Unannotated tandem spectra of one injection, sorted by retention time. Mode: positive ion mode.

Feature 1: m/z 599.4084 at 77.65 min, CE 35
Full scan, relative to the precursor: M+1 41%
dominant [50-100%]: 221.046	581.474 | major [20-50%]: 391.240	507.339 | minor [5-20%]: 203.007	207.157	209.145	211.150	247.203	287.230	299.250	365.309	373.368	419.351	427.284	525.444	543.368	563.497

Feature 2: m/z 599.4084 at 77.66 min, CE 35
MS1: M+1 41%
dominant [50-100%]: 221.130	222.069	582.394 | major [20-50%]: 392.405	428.364	508.390 | minor [5-20%]: 203.163	248.181	299.128	300.243	366.236	391.369	419.383	420.288	427.475	526.524	544.448	564.588

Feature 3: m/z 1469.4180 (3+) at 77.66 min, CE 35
dominant [50-100%]: 784.403	1565.349 | major [20-50%]: 1221.709

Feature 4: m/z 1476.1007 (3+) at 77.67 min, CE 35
dominant [50-100%]: 917.874	1373.896	1440.940	1443.732 | major [20-50%]: 823.467	1136.986	1192.658	1306.147	1365.134	1814.100	1978.034 | minor [5-20%]: 752.449	1197.582	1457.696	1668.895

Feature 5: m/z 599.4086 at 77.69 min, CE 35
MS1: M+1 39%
dominant [50-100%]: 221.047	508.303	582.309 | major [20-50%]: 222.107	391.311	392.270	428.420 | minor [5-20%]: 202.974	208.986	299.251	300.272	365.341	366.256	420.314	427.236	507.379	526.373	564.336

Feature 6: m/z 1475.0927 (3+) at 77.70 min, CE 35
dominant [50-100%]: 635.943	1142.758	1686.979 | major [20-50%]: 833.635

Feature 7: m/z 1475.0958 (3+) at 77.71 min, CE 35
dominant [50-100%]: 1238.366	1252.761	1280.087	1389.603	1432.526	1452.678	1455.896 | major [20-50%]: 791.467	1205.613	1229.881	1422.796	1431.548	1512.047	1580.946 | minor [5-20%]: 1267.687	1317.520	1637.177	1708.358

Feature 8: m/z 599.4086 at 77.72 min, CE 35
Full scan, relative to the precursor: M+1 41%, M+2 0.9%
dominant [50-100%]: 221.139	222.069	582.478 | major [20-50%]: 391.231	392.265	428.361	508.455 | minor [5-20%]: 203.014	204.128	247.162	288.198	299.138	300.209	374.289	420.399	507.389	544.507	564.257

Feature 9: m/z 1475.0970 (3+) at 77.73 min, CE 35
dominant [50-100%]: 1340.111	1446.542	1530.178	1907.345 | major [20-50%]: 984.722	1138.674	1333.416	1386.168	1423.197 | minor [5-20%]: 622.354	641.214	918.336	1059.145	1424.001	1452.458	1518.864	1626.479	1736.047

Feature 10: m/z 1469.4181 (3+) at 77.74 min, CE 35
dominant [50-100%]: 1426.015 | major [20-50%]: 1377.023	1414.193	1679.475	1735.814	1809.404	1852.683	1991.905 | minor [5-20%]: 1236.142	1301.265	1328.027	1357.438	1371.308	1377.956	1537.773	1594.242	1629.865	1991.068

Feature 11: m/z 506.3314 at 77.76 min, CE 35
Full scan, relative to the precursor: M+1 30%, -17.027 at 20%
dominant [50-100%]: 488.341 | major [20-50%]: 471.250 | minor [5-20%]: 261.978	301.159	302.212	313.354	327.201	406.252	428.782	447.516	489.442 | trace [0-5%]: 169.109	231.978	303.261	377.452	398.317	433.439	448.529

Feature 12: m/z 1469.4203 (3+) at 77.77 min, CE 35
dominant [50-100%]: 1260.672	1434.287

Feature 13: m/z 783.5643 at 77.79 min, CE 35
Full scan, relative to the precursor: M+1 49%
dominant [50-100%]: 503.300	521.286	611.646	765.096 | major [20-50%]: 271.067	363.190	453.497	497.162	519.002	535.277	621.479	633.995	650.916	651.579	766.127	767.364 | minor [5-20%]: 702.014	730.477

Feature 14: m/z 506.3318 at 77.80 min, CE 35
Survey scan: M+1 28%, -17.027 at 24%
dominant [50-100%]: 471.372	488.387 | major [20-50%]: 302.187	489.279 | minor [5-20%]: 183.934	229.173	240.128	256.088	298.060	301.217	311.312	361.169	367.152	379.096	434.814	448.384	460.473	470.552

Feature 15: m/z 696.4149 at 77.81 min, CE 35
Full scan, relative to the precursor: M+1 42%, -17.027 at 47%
dominant [50-100%]: 337.267	516.546	678.364 | major [20-50%]: 263.215	355.232	471.773	510.403	549.479	625.450	638.637 | minor [5-20%]: 427.510	488.290	497.175	499.371	524.395	553.451	597.650	606.116

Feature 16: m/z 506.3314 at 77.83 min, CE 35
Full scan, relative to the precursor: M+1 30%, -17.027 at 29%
dominant [50-100%]: 488.472 | major [20-50%]: 302.190	327.183	471.301	489.258 | minor [5-20%]: 209.268	301.198	309.193	415.312	443.145	448.663	461.113	462.473	470.387	474.327	487.805	489.879	496.704

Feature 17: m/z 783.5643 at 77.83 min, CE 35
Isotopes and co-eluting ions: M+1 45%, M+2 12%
dominant [50-100%]: 503.309	765.235 | major [20-50%]: 521.374	523.366	633.404	651.100 | minor [5-20%]: 318.945	324.945	403.211	455.426	513.464	519.102	589.051	611.748	621.228	659.647	748.473	753.554

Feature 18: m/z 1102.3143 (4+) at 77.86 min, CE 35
dominant [50-100%]: 1065.012	1069.288	1376.396 | major [20-50%]: 473.152	1032.610	1157.226	1177.560	1267.929	1370.367	1413.576	1425.556	1678.721	1734.853 | minor [5-20%]: 1028.307	1357.453	1361.498	1580.463	1990.644

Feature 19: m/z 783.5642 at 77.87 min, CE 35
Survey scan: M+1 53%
dominant [50-100%]: 503.447	611.425	765.381 | major [20-50%]: 521.289	651.174 | minor [5-20%]: 377.234	403.190	439.512	519.154	575.135	599.550	653.467	660.700	667.559	677.266	709.163	723.606	766.702

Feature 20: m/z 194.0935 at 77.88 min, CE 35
dominant [50-100%]: 163.021	164.985	178.964 | major [20-50%]: 133.055	146.979	161.008	162.111 | minor [5-20%]: 116.024	129.906	131.021	134.011	144.015	177.161 | trace [0-5%]: 102.045	118.987	131.988	151.058	175.053

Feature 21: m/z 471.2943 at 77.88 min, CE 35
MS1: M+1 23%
dominant [50-100%]: 309.220 | major [20-50%]: 417.342	435.280	453.207 | minor [5-20%]: 217.149	233.191	235.206	241.202	259.151	275.093	277.312	289.259	307.299	325.240	343.325	351.066	361.282	379.275

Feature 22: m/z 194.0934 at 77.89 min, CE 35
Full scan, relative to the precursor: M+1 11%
dominant [50-100%]: 163.001	164.974	179.106 | major [20-50%]: 132.994	146.987	161.006	161.999 | minor [5-20%]: 116.060	129.994	130.950	131.953	133.998	143.999	177.002 | trace [0-5%]: 101.914	118.951	151.075	175.115

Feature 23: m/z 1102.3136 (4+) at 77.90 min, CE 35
dominant [50-100%]: 1064.764	1069.327	1157.115	1177.613	1327.325	1370.504	1376.363	1414.041	1734.829	1828.167 | major [20-50%]: 1071.675	1151.249	1229.391	1235.150	1268.247	1425.568	1536.956	1678.568

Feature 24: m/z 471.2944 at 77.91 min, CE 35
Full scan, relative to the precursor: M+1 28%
dominant [50-100%]: 309.239 | major [20-50%]: 217.156	417.366	435.361	453.319 | minor [5-20%]: 201.098	235.250	307.311	325.229	343.400	361.328	379.184	399.331 | trace [0-5%]: 241.062	259.146	277.225	289.325	367.196

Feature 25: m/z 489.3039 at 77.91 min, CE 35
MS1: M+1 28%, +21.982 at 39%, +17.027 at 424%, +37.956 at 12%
dominant [50-100%]: 325.233 | major [20-50%]: 471.304 | minor [5-20%]: 146.880	215.195	221.166	233.175	251.007	289.196	307.236	433.235	453.236 | trace [0-5%]: 235.219	269.306	270.969	309.212	376.226	384.716	431.929

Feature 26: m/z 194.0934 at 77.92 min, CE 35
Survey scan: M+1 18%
dominant [50-100%]: 163.023	164.985	179.050 | major [20-50%]: 132.975	146.995	161.004	162.007 | minor [5-20%]: 115.936	129.995	130.993	132.057	133.956	143.979	177.105 | trace [0-5%]: 101.942	118.913	151.009	175.061

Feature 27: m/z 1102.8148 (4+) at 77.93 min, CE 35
dominant [50-100%]: 1032.481	1064.851	1376.363 | major [20-50%]: 724.613	1024.958	1069.137	1080.460	1113.176	1156.786	1177.724	1267.641	1312.104	1360.883	1536.891	1562.358	1628.956	1693.736	1725.769

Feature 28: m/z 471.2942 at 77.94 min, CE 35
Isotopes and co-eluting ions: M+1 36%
dominant [50-100%]: 309.247 | major [20-50%]: 235.206	417.341	435.329	453.319 | minor [5-20%]: 201.080	217.201	233.159	241.294	277.274	301.296	307.239	325.300	343.269	361.302	379.287	399.252 | trace [0-5%]: 259.289

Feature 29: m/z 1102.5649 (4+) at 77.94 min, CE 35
dominant [50-100%]: 1006.211	1016.423	1044.273 | major [20-50%]: 587.254	778.569	790.215	972.830	1022.993	1028.136	1047.793	1069.527	1084.702	1205.241	1394.762	1419.171	1666.880	1734.462	1754.290

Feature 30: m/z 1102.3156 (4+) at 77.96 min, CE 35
dominant [50-100%]: 1064.649	1069.434	1356.802	1376.245	1425.348	1734.732 | major [20-50%]: 938.211	1121.061	1134.070	1151.582	1177.318	1272.499	1357.780	1370.148	1486.973	1499.015	1593.106	1852.098

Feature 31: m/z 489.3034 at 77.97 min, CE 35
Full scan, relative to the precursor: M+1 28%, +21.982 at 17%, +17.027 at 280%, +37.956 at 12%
dominant [50-100%]: 325.277 | major [20-50%]: 471.271 | minor [5-20%]: 146.978	215.078	233.285	251.155	289.306	307.187	433.133 | trace [0-5%]: 144.972	220.943	269.116	327.226	353.178	420.500	432.130	453.391	456.774

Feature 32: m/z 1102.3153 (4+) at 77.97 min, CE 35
dominant [50-100%]: 1064.974	1069.124	1376.369 | major [20-50%]: 938.387	1028.236	1151.621	1178.163	1200.093	1262.116	1370.646	1404.518	1536.996	1593.447	1616.337	1735.336	1851.932 | minor [5-20%]: 1032.959	1425.963

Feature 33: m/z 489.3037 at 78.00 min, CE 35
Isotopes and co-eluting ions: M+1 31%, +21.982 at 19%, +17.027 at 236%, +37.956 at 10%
dominant [50-100%]: 325.354 | major [20-50%]: 471.275 | minor [5-20%]: 147.032	215.228	221.186	233.132	235.270	251.313	289.257	307.246	433.219 | trace [0-5%]: 159.114	359.262	376.232	407.393	431.368	443.180	453.280

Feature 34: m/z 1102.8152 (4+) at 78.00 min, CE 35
dominant [50-100%]: 1376.467 | major [20-50%]: 659.272	940.011	1060.479	1064.872	1327.159	1370.224	1401.164	1404.961	1424.881	1487.554	1669.345 | minor [5-20%]: 1159.669	1177.930	1348.148	1392.679	1726.271	1990.403

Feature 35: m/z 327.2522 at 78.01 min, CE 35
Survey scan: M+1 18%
dominant [50-100%]: 309.227 | major [20-50%]: 235.148 | minor [5-20%]: 217.245	249.213	250.879	253.090 | trace [0-5%]: 96.998	109.102	128.917	143.015	155.075	174.893	213.139	227.191	237.253	270.174	281.251	291.293

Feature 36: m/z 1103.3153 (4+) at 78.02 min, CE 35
dominant [50-100%]: 1065.033	1069.526	1376.524 | major [20-50%]: 1032.883	1121.348	1177.926	1370.873	1425.930	1537.545	1593.883	1735.430 | minor [5-20%]: 1200.879	1327.645	1414.478	1424.912	1487.051	1581.226	1678.196

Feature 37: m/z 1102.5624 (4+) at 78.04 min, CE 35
dominant [50-100%]: 1008.468	1032.464	1112.959	1425.278 | major [20-50%]: 823.160	939.747	940.556	1050.318	1327.596	1487.251	1734.366 | minor [5-20%]: 466.209	662.460	793.211	806.463	903.526	1040.611	1808.653

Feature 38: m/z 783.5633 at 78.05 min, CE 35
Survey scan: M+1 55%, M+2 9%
dominant [50-100%]: 354.055	503.460	504.552	520.227	521.418	522.341	648.669	652.235	723.495	766.323 | major [20-50%]: 335.339	487.369	600.585	601.901	655.795	670.683	682.637	686.569

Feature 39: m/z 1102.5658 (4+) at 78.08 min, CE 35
dominant [50-100%]: 1069.381	1072.923	1377.323	1392.944	1990.232 | major [20-50%]: 626.640	940.550	1068.765	1089.707	1171.656	1349.747	1369.276	1375.923	1592.595	1593.444	1734.702	1827.972 | minor [5-20%]: 1877.469

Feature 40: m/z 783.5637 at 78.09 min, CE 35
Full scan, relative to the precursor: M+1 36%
dominant [50-100%]: 519.441	590.449	637.348	652.419	766.336 | major [20-50%]: 394.282	414.487	473.495	521.420	522.224	575.887	584.455	622.153	651.667	709.452	720.132	738.719	774.924

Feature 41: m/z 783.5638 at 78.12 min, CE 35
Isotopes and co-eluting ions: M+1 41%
dominant [50-100%]: 569.711	652.108	766.596 | major [20-50%]: 410.298	504.502	520.991	522.197	528.661	538.436	539.358	580.856	613.117	623.412	746.139	749.050	752.841	765.750 | minor [5-20%]: 522.916

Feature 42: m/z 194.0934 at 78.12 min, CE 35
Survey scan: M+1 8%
dominant [50-100%]: 164.001	165.981	180.095 | major [20-50%]: 133.989	148.070	162.094	162.996 | minor [5-20%]: 117.023	131.080	132.067	133.025	135.019	137.958	144.981	147.002	165.098	178.033	179.216

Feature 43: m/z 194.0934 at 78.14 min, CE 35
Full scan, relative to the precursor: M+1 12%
dominant [50-100%]: 163.074	164.051	166.015	180.117 | major [20-50%]: 134.010	148.003	162.014	179.147 | minor [5-20%]: 117.006	130.985	131.971	133.012	134.999	145.093	147.012	161.004	165.005	177.969

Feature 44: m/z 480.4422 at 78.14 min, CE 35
dominant [50-100%]: 339.309 | major [20-50%]: 337.251 | minor [5-20%]: 462.295

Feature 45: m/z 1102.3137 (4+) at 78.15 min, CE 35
dominant [50-100%]: 1065.271	1069.572	1376.664 | major [20-50%]: 1029.082	1032.705	1229.583	1268.116	1413.836	1420.099	1678.674	1735.123	1829.223 | minor [5-20%]: 1178.115	1226.145	1357.392	1425.448	1487.328	1809.164

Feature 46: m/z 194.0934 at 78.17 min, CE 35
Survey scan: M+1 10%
dominant [50-100%]: 164.009	166.043	179.993 | major [20-50%]: 133.041	134.005	147.998	162.089	163.024	165.066 | minor [5-20%]: 117.052	130.996	131.991	135.045	138.044	145.012	146.863	178.015	179.099

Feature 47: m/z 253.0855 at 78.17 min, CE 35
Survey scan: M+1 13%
dominant [50-100%]: 150.967 | minor [5-20%]: 128.909	225.128	237.960	239.137 | trace [0-5%]: 95.009	102.980	122.966	151.961	165.008	167.027	169.148	179.135	185.073	194.956	197.212	217.161	235.177

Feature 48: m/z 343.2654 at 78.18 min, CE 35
dominant [50-100%]: 325.213 | minor [5-20%]: 307.353	314.370 | trace [0-5%]: 247.298	248.947

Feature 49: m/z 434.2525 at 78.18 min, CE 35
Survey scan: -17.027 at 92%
dominant [50-100%]: 272.169 | major [20-50%]: 271.120	416.348 | minor [5-20%]: 267.315	343.916	344.994	361.182	369.809	374.305	377.796	384.915	389.093	392.321	396.926	399.071	417.081	419.092 | trace [0-5%]: 398.191

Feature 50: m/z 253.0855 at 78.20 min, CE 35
dominant [50-100%]: 150.967 | minor [5-20%]: 128.954	197.216	225.178	235.108	238.146 | trace [0-5%]: 103.026	123.006	151.895	154.987	167.034	169.122	171.006	179.156	184.920	207.185	234.171	239.240

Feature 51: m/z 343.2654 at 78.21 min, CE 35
dominant [50-100%]: 325.199 | trace [0-5%]: 247.291	307.273	314.362

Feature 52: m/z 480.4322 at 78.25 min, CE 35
dominant [50-100%]: 339.340 | major [20-50%]: 337.297 | minor [5-20%]: 462.275

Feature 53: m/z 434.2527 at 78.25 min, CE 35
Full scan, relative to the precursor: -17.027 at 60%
dominant [50-100%]: 272.180 | major [20-50%]: 271.181	416.206 | minor [5-20%]: 222.125	222.805	255.826	313.975	321.128	343.847	349.065	353.887	371.148	389.390	406.433	417.217 | trace [0-5%]: 392.384	403.384	404.159

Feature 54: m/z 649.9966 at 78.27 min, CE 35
dominant [50-100%]: 271.081	631.381 | major [20-50%]: 242.968	435.016	455.349	475.218	487.762	498.108	549.653	567.380	590.554	603.332	632.612 | minor [5-20%]: 313.227	577.275	593.338	616.347	647.979

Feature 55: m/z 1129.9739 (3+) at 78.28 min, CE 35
dominant [50-100%]: 1025.349	1283.237	1364.225	1458.819 | major [20-50%]: 571.878	642.742	867.948	967.501	994.680	1050.911	1105.135	1107.542	1180.845 | minor [5-20%]: 950.200	995.928	1441.960	1470.308	1574.668

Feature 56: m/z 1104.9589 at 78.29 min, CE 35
dominant [50-100%]: 994.346	1084.470 | major [20-50%]: 706.558	850.568	1041.267 | minor [5-20%]: 473.521	478.196	660.597

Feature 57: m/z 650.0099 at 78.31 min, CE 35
dominant [50-100%]: 271.238	487.456	631.343 | major [20-50%]: 395.327	505.213	517.136	589.311	613.360	614.668	632.336 | minor [5-20%]: 235.191	259.158	342.949	421.953	455.192	456.481	501.710	603.075

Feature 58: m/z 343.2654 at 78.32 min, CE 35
dominant [50-100%]: 325.197 | trace [0-5%]: 307.235

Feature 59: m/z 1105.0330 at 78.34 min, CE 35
dominant [50-100%]: 762.421	831.895	906.559	941.914	942.764 | major [20-50%]: 337.297	463.284	674.275	759.888	932.600	1086.772

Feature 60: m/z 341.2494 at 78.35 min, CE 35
dominant [50-100%]: 323.246 | minor [5-20%]: 149.069	247.261 | trace [0-5%]: 106.984	109.037	121.029	135.084	157.055	191.084	197.108	217.186	237.286	243.062	245.254	285.120	299.091	305.307	313.307

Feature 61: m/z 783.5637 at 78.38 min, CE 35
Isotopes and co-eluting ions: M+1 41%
dominant [50-100%]: 503.293	651.143 | major [20-50%]: 519.146	601.863	653.554	752.517	765.359 | minor [5-20%]: 385.252	407.182	415.215	447.405	455.199	521.389	639.668	642.032	690.524	692.699	746.749

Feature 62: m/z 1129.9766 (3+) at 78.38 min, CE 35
dominant [50-100%]: 1050.455	1051.332	1282.686	1283.456	1440.775	1458.860 | major [20-50%]: 453.040	455.477	806.125	1070.884	1102.804	1145.620	1181.068	1209.488	1211.051	1285.968	1400.971 | minor [5-20%]: 1407.792

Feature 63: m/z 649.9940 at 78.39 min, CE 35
dominant [50-100%]: 631.511 | major [20-50%]: 516.222 | minor [5-20%]: 253.232	269.173	271.010	281.241	287.229	327.361	336.316	477.057	531.002	561.082	567.455	603.491	613.391	616.304	619.396	630.870

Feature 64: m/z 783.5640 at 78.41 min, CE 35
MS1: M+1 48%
dominant [50-100%]: 503.271	519.263 | major [20-50%]: 520.865	554.953	651.075	751.185	764.836 | minor [5-20%]: 271.022	294.075	319.212	409.069	457.273	478.251	521.583	611.246	663.381	750.543	765.575

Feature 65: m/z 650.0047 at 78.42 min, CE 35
dominant [50-100%]: 271.093	631.291 | minor [5-20%]: 220.864	233.226	272.065	343.282	415.022	420.209	475.508	503.378	519.013	531.621	568.564	603.466	613.252	615.910	622.601	632.449

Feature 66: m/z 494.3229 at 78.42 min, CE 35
dominant [50-100%]: 476.350 | major [20-50%]: 184.056

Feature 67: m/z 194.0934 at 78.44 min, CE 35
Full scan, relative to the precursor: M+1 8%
dominant [50-100%]: 163.040	164.961	178.987 | major [20-50%]: 132.977	146.973	160.977	162.030 | minor [5-20%]: 115.930	129.984	131.032	132.101	134.066	143.977	177.130 | trace [0-5%]: 101.990	119.035	151.086	174.939

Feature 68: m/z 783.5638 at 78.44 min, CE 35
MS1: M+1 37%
dominant [50-100%]: 403.255	503.475	765.413 | major [20-50%]: 422.677	455.441	493.403	519.245	521.046	529.517	651.182	764.668 | minor [5-20%]: 349.398	450.095	533.095	563.321	575.035	639.754	670.526

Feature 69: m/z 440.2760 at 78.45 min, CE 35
dominant [50-100%]: 299.325	422.255 | trace [0-5%]: 247.134	267.931	284.233	304.169	336.169	338.088	379.138	394.384	404.491	431.452

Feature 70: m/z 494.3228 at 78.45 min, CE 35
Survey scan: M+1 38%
dominant [50-100%]: 476.386 | major [20-50%]: 184.057 | trace [0-5%]: 258.241

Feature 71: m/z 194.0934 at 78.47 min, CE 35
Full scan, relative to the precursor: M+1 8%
dominant [50-100%]: 162.989	164.987	179.009 | major [20-50%]: 133.009	146.948	161.018	162.158 | minor [5-20%]: 116.073	129.924	130.990	132.008	133.973	144.065	177.049 | trace [0-5%]: 101.972	119.043	151.028	175.047

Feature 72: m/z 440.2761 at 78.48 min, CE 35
dominant [50-100%]: 299.231	422.195 | minor [5-20%]: 421.487 | trace [0-5%]: 312.833	340.866	342.205	349.770	353.218	366.446	378.954	380.281	382.388	395.313

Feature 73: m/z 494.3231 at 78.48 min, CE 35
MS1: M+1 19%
dominant [50-100%]: 476.331 | major [20-50%]: 184.067 | trace [0-5%]: 448.005

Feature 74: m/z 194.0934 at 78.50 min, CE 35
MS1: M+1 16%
dominant [50-100%]: 163.050	165.006	178.969 | major [20-50%]: 133.035	147.013	161.012	162.114 | minor [5-20%]: 116.085	129.898	130.934	134.055	144.045	177.161 | trace [0-5%]: 101.982	118.985	132.018	151.058	175.089

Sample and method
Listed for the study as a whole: Petroselinum crispum, blank sample
MS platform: LTQ-FT (Thermo Fisher Scientific)
Sample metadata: cultivar: Paramount; treatment: greenhouse grown, 34S labeled; organism: Petroselinum crispum; tissue: shoot
Project: LC-MS analysis of parsley
Repository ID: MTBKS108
